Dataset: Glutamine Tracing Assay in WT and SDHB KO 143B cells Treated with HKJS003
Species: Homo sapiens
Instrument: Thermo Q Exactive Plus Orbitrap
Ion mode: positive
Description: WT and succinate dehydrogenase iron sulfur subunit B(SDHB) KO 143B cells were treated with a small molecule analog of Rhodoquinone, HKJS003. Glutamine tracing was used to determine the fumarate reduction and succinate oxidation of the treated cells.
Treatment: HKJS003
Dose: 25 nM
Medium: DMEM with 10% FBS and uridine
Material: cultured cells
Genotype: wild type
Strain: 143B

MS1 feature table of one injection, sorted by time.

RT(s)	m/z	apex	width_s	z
971	165.128	3.7e4	16	-
971	102.067	2.6e4	19	-
973	119.086	8.6e4	19	-
973	274.994	4.5e4	72	-
973	267.232	3.2e4	25	-
974	265.216	3.6e4	10	-
976	138.055	4.6e4	81	-
976	196.170	3.4e4	13	-
976	114.105	3.2e4	14	-
976	134.097	2.7e4	12	-
977	283.263	3.5e4	10	-
977	298.020	3.4e4	25	-
977	389.346	3.1e4	12	-
977	185.154	2.6e4	13	-
980	197.009	2.9e4	17	-
981	133.101	4.1e4	9	-
